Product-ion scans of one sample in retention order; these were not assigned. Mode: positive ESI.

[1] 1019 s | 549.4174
540.908  47; 549.422  100

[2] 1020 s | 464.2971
431.088  28; 447.095  34; 447.107  55; 447.113  84; 447.122  72; 447.128  66; 447.134  34; 464.292  95; 464.301  100

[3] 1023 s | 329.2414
98.981  22; 174.992  50; 174.997  36; 176.986  22; 251.000  22; 252.992  43; 253.003  36; 329.241  100

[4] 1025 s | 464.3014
431.080  30; 447.093  41; 447.114  70; 447.126  76; 464.296  100; 464.305  82

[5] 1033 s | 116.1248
72.085  5; 74.099  100

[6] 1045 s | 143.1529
84.077  23; 84.085  23; 97.098  15; 101.102  15; 101.105  23; 102.089  15; 143.156  100

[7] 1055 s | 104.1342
59.070  4; 60.043  4; 60.050  7; 60.072  4; 60.085  4; 61.053  4; 61.083  4; 62.050  4; 62.058  4; 62.089  4; 72.083  4; 75.099  4; 104.132  41; 104.136  100

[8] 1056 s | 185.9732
67.924  5; 125.948  10; 125.954  16; 127.089  10; 143.962  37; 143.967  31; 167.962  31; 167.969  16; 185.973  100

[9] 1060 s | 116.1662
72.083  6; 74.098  100

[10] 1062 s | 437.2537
181.022  17; 301.147  11; 355.176  11; 377.121  11; 377.137  17; 377.195  11; 437.251  100; 437.257  69

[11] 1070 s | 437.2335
181.024  16; 376.936  10; 377.125  10; 377.202  21; 379.203  10; 419.072  5; 419.182  5; 420.204  5; 434.931  5; 437.232  64; 437.238  100

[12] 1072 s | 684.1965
177.110  5; 579.958  10; 684.193  100; 684.200  74

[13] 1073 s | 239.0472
133.088  11; 137.999  26; 138.004  22; 161.998  17; 179.024  78; 179.029  100; 180.993  24; 239.047  61

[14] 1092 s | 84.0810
84.030  5; 84.041  10; 84.047  10; 84.078  69; 84.082  100; 84.086  53; 84.113  5

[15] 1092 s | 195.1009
75.048  32; 84.085  32; 88.115  32; 89.059  100; 89.068  32; 116.963  32; 116.974  32; 116.988  32; 125.074  32; 133.081  32; 133.084  65; 133.101  32; 136.049  32; 137.066  32; 177.110  32; 195.103  100

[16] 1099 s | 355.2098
59.061  50; 59.069  50; 102.132  50; 207.039  50; 243.227  50; 265.068  50; 269.970  50; 270.139  50; 272.991  50; 278.962  50; 281.052  50; 292.856  50; 294.949  100; 295.162  50; 307.189  50; 310.822  50

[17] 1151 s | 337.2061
59.062  38; 59.070  38; 127.095  5; 337.205  100

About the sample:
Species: Homo sapiens
Preparation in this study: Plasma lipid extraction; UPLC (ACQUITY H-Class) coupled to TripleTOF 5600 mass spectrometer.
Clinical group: healthy control
Material: plasma
Title: Comparable plasma lipid changes in patients with high-grade cervical intraepithelial neoplasia and patients with cervical cancer
Keywords: Cervical cancer, Lipid metabolism
